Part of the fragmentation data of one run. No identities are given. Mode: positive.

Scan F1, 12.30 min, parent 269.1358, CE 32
80.9481	44
84.9596	67
108.9610	24
125.0975	30
139.0729	26
153.0900	42
173.0475	59
175.0435	52
193.0566	30
204.8904	31
210.9343	59
222.8979	61
228.9483	33
237.0763	23
237.1470	100
240.9084	45
251.1604	32
255.9666	29

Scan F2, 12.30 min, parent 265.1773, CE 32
72.9374	22
74.9304	29
76.0342	19
80.9477	27
84.9599	60
146.9751	47
176.9025	29
190.9878	36
202.9858	66
208.8835	39
220.9956	100
224.9234	22
227.9527	62
232.9942	48
234.9620	21
237.9113	43
251.0076	68

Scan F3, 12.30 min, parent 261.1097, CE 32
52.9587	20
84.9598	73
133.0169	40
135.0129	100
153.0241	67
168.9264	41
169.9262	27
173.0529	23
186.9319	47
201.0433	46
204.9384	30
206.8875	26
214.9610	63
218.8699	32
220.8843	35
232.8787	24
232.9745	40
247.0525	45

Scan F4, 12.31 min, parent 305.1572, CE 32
67.9349	8
84.9379	4
84.9597	6
201.8637	11
202.8740	26
203.8786	8
216.8860	4
218.8687	44
219.8755	13
220.8836	40
221.8825	5
230.8665	5
234.8988	4
242.9074	5
276.8512	7
277.0964	4
290.9611	9
305.1603	100

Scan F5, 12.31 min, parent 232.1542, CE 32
84.9594	28
99.0800	13
100.1128	9
100.9916	9
143.0711	56
143.0959	8
155.0378	27
171.0060	8
173.0491	80
174.1287	11
183.0348	10
183.9131	19
189.0160	11
191.0594	14
201.0454	100
205.0124	21
217.9563	9
219.0224	41

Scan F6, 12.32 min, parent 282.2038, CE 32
84.9598	2
250.1163	3
250.1777	100
250.2384	3
253.8795	4
282.2056	70

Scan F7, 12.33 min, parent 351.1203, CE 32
91.0548	2
139.0159	4
202.8731	7
218.8686	7
219.8731	2
220.8828	5
272.9817	4
274.9796	8
302.7818	1
304.9429	5
322.9547	7
336.9340	1
351.1202	100

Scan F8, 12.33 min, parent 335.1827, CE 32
216.8733	86
303.1360	100

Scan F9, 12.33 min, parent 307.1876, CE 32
80.9483	88
84.9595	69
113.9446	66
202.8717	71
204.8726	62
206.8846	73
218.8690	85
220.8760	77
278.8515	100

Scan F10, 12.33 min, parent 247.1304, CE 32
84.9595	13
158.9281	15
171.0064	16
183.0691	8
184.9128	17
189.0151	19
201.0161	17
201.0795	34
203.0323	14
214.9185	9
215.0302	9
218.9562	10
219.0273	42
219.0902	100
232.9260	28
233.0419	34
237.1017	19
247.1265	28

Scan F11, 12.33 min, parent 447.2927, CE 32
136.0923	3
157.1202	3
158.1977	3
286.1015	3
447.2944	100

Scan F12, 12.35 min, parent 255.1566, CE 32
80.9478	3
84.9598	23
98.9842	52
139.0728	6
164.9893	4
176.9907	6
182.9995	3
195.0008	5
196.9200	5
208.9793	6
213.0099	11
222.9958	8
225.0449	4
227.0235	5
240.9388	7
241.0051	7
241.0490	4
255.1576	100

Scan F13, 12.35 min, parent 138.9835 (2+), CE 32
88.2348	97
109.2386	100

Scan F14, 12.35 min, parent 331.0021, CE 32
98.9843	100
100.9885	3
174.9924	9
176.9894	18
207.1019	2
229.0836	3
252.9968	3

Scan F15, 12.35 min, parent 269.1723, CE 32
57.0707	6
80.9479	10
84.9601	12
108.9623	4
162.9890	7
173.0497	7
175.0464	6
193.0562	7
205.0372	7
210.9370	12
222.9003	11
228.9498	5
237.1475	100
240.9103	10
241.9605	5
251.1612	49
255.1299	12
255.9705	5

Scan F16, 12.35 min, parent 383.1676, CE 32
80.9479	10
103.0801	7
121.0625	100
121.9789	8
123.0411	63
135.0789	31
137.0572	73
151.0746	12
164.0801	13
179.0676	11
196.0727	24
253.1038	16
326.1335	8
350.9884	31
351.1552	22
359.2111	8
363.3177	9
369.1584	13

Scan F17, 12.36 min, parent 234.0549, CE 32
55.9350	28
71.9296	21
72.9370	27
80.9480	19
84.9601	36
90.9479	27
102.9488	23
145.0493	100
153.9184	17
156.0423	29
165.9940	22
173.0500	21
174.0530	74
189.0160	18
202.0500	97
202.0843	19
220.0339	46
220.0935	30

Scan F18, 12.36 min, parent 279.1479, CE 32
57.0703	3
84.9594	4
127.1111	2
149.0235	13
183.0693	12
201.0801	36
201.1208	2
205.0028	2
208.8801	3
215.0973	2
219.0909	100
232.9280	4
233.1108	11
235.0122	2
237.1006	20

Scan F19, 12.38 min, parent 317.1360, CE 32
80.9475	1
84.9592	1
99.0801	2
128.9617	1
201.0418	2
216.8720	1
218.8887	1
219.0944	1
253.1057	1
271.1185	3
302.9460	1
317.1342	100

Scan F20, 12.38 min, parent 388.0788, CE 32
60.0810	100
209.4373	15

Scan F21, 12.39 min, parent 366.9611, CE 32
80.9482	100
134.0522	69
176.1074	78
321.1208	76
338.9251	86

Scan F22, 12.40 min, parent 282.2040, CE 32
84.9593	3
250.1157	2
250.1778	100
250.2372	3
253.8826	2
282.2066	63

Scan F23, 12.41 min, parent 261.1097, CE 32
84.9599	43
115.0079	16
135.0134	65
153.0246	45
168.9238	20
169.9244	15
183.0706	16
186.9321	28
201.0445	33
201.0824	37
203.9374	16
214.9638	32
218.8678	16
219.0910	100
229.0751	25
232.9740	30
233.1109	15
237.1020	35

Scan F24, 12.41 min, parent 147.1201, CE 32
56.9426	49
72.9371	70
84.9601	30
86.9535	41
88.0395	39
90.9470	55
102.9481	45
104.9634	65
105.0720	92
115.0507	37
116.9638	41
119.0865	51
132.9582	100

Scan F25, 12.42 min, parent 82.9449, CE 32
55.0546	100
56.0498	33
82.9448	14

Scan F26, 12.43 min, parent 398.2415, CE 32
398.2415	100
398.4878	1

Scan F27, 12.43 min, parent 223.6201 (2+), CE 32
57.0703	2
84.9594	2
200.0944	2
207.0327	6
207.6069	86
208.1085	17
209.0155	3
216.6122	100
217.1136	21
223.6201	13
226.0440	15
227.0228	8
348.1577	4

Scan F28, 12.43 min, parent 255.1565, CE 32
80.9482	9
84.9597	58
98.9844	85
139.0735	10
164.9899	10
176.9908	13
194.9997	15
196.9207	12
196.9575	7
208.9793	18
213.0087	22
222.9939	31
226.9895	13
227.0267	10
240.9387	20
241.0030	16
241.0429	14
255.1601	100

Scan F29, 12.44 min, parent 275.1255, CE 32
57.0703	36
80.9479	28
84.9596	100
99.0801	52
202.8742	28
205.8809	28
206.8879	36
218.8690	25
219.1152	27
220.8817	38
222.8839	26
260.1559	26
260.9015	39

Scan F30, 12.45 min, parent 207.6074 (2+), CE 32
72.9370	27
84.9597	62
90.9474	28
99.0803	51
128.9565	32
146.9667	70
146.9954	55
147.9660	27
157.9673	35
160.9465	33
164.9775	35
174.9921	32
175.9855	41
178.9566	86
192.9711	100
193.9696	40
207.6071	57
216.6107	54

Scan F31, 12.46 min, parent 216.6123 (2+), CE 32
58.9608	11
70.9577	11
72.9371	14
73.0647	12
99.0805	100
161.0956	13
185.0668	12
186.9687	18
188.0244	17
188.9664	17
189.0187	77
189.0875	10
189.1257	10
202.9640	31
207.6088	15
209.1255	19
216.6116	20
220.9066	11

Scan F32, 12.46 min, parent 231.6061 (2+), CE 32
57.0702	33
58.0654	20
84.9599	18
143.0693	26
183.9138	12
185.0964	13
199.0246	11
213.2425	8
215.0951	41
215.5938	90
216.0927	18
217.0313	26
217.9568	8
224.0993	33
224.5988	100
225.1016	19
231.6086	18
378.1083	24

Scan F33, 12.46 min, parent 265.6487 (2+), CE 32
84.9594	7
202.9846	6
207.6070	80
208.1103	14
216.6123	100
217.1117	17
219.8998	9
220.9496	3
220.9957	8
223.6192	13
227.9527	6
228.4514	4
233.0008	6
233.9159	4
237.9088	17
251.0076	8
251.9236	8
265.6496	7

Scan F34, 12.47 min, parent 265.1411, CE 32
57.0703	28
84.9599	64
96.9374	22
146.9740	30
176.9012	34
188.9718	30
190.9853	22
202.9852	69
206.8693	28
208.8849	29
216.8806	19
220.9514	21
220.9951	100
227.9519	36
232.9967	56
237.9106	35
250.8976	24
251.0062	44

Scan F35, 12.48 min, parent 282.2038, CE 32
84.9595	7
134.0951	3
250.1779	100
250.2372	4
253.8771	4
282.2068	73

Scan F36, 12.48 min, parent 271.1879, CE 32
84.9596	3
211.9358	1
218.8897	1
224.9573	1
241.0123	1
242.9083	1
256.9064	1
257.1040	1
257.9039	1
271.1883	100

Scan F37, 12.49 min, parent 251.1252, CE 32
84.9596	3
98.9843	100
99.0808	2
161.0110	6
173.0112	9
174.9921	9
188.9712	5
206.9790	6
218.9778	3
219.0191	3
236.9923	4

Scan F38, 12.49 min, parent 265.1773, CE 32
84.9596	32
146.9747	17
176.8998	15
202.9863	16
208.8830	22
220.9956	36
227.9536	13
232.9951	17
237.9093	23
251.0082	24
265.1776	100

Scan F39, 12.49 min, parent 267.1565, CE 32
84.9595	27
106.9647	12
148.8402	11
179.1077	15
181.9227	12
206.9296	12
220.9099	16
222.8877	13
222.9940	11
252.8916	13
267.1540	100

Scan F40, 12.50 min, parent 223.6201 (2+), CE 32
84.9599	20
145.9669	10
149.9612	8
159.9830	6
173.0494	9
195.9130	6
207.0327	37
207.6071	21
208.0332	6
208.1090	6
208.9771	6
209.0155	15
213.0102	10
216.6126	27
217.1139	7
226.0438	100
227.0242	54
228.0243	9

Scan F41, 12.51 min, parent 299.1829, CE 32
299.0576	2
299.1833	100

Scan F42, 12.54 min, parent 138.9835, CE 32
72.2261	100
102.6391	97

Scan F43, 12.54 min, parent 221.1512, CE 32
84.9600	28
90.9765	12
99.0802	12
118.9796	13
134.9759	6
144.9964	18
160.9874	11
161.0120	21
163.0060	63
174.9014	6
175.0059	46
175.1485	7
179.0218	7
191.0006	6
192.9122	9
206.9297	8
207.0159	9
221.1542	100

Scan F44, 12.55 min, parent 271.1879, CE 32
73.0010	1
84.9596	2
90.8979	1
95.0844	1
158.1405	1
197.0780	1
211.1078	1
224.9576	1
225.0789	2
243.0911	3
257.0327	1
257.0998	1
261.1005	1
271.1880	100

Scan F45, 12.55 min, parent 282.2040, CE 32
58.9996	2
80.9477	2
84.9597	4
98.9560	2
113.9613	2
197.8896	2
250.1781	100
250.2387	3
253.8824	4
282.2067	86

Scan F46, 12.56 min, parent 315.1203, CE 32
80.9479	3
84.9596	2
223.1963	2
301.0569	7
301.1310	3
315.1174	100

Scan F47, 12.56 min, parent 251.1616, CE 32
80.9481	4
84.9599	4
98.9843	100
99.0806	4
116.9856	5
139.0749	3
143.0004	4
161.0126	10
173.0118	15
174.9942	9
188.9714	6
191.0242	4
191.0640	3
191.1081	3
206.9825	10
219.0183	4
219.0585	5
236.9939	8

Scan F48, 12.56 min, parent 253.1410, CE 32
80.9483	6
84.9599	34
95.0866	4
98.9843	99
99.0809	4
144.9939	5
163.0071	9
175.0058	8
206.9284	6
207.0715	7
221.1545	6
224.9336	5
225.0787	20
238.9455	15
243.0904	28
253.1383	100

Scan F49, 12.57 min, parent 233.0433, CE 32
56.9652	5
84.9597	22
99.0804	10
100.9912	10
115.0069	3
127.0069	3
155.0380	28
171.0063	5
173.0486	85
175.0032	3
183.0327	7
187.0008	6
189.0161	11
191.0589	17
201.0450	100
205.0104	16
219.0293	32
219.0633	7

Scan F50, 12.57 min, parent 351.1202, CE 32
139.0161	50
201.8668	12
202.8739	53
215.0231	15
218.8669	68
220.8840	51
237.1600	8
272.9846	51
274.9807	100
304.9447	44
322.9578	66
351.1206	74

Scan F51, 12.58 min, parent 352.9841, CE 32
84.9590	49
352.9808	100

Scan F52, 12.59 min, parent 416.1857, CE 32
58.8920	18
72.9371	23
92.0259	16
244.0405	72
245.0489	73
262.0506	48
366.1490	39
384.1628	100
402.1743	37

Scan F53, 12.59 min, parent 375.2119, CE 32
94.1281	2
229.0832	4
265.1031	10
328.8664	3
355.2043	5
357.1997	3
375.2131	100

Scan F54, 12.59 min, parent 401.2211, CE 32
221.0857	2
223.0679	4
237.0912	2
239.0954	4
241.0744	7
255.0911	3
259.0844	5
351.1815	3
369.1944	100
387.2061	23

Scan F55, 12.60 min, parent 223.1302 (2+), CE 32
84.9600	4
207.0327	7
209.0159	3
213.0101	2
225.0431	100
226.0436	3
227.0242	10

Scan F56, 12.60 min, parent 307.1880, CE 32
80.9483	5
84.9601	9
111.9317	4
131.1249	3
202.8745	4
204.8732	4
212.0392	4
216.7956	4
218.8719	4
220.8779	6
221.8830	3
222.8857	4
247.0056	7
261.1167	7
278.8518	4
279.1284	17
302.7928	4
307.1911	100

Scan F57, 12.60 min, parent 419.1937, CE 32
80.9485	16
181.0839	17
385.1542	19
387.1653	100

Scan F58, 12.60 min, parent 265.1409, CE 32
72.9376	27
84.9599	50
95.0857	21
96.9378	24
146.9753	38
190.9469	20
190.9850	43
202.9856	56
219.8970	18
220.9978	100
227.9548	47
232.9967	54
234.9646	23
236.9547	37
237.9105	46
250.9009	31
251.0070	38

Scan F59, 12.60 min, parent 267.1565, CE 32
80.9475	15
84.9600	15
106.9624	11
210.8792	14
235.1310	22
239.0615	32
249.1855	34
267.1527	100

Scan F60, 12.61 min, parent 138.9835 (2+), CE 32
108.9222	100
113.9033	91

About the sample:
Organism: Homo sapiens
Instrument: Thermo Q Exactive HF-X Orbitrap
Material: NIST SRM 1950 blood plasma
Run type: standard
Sample: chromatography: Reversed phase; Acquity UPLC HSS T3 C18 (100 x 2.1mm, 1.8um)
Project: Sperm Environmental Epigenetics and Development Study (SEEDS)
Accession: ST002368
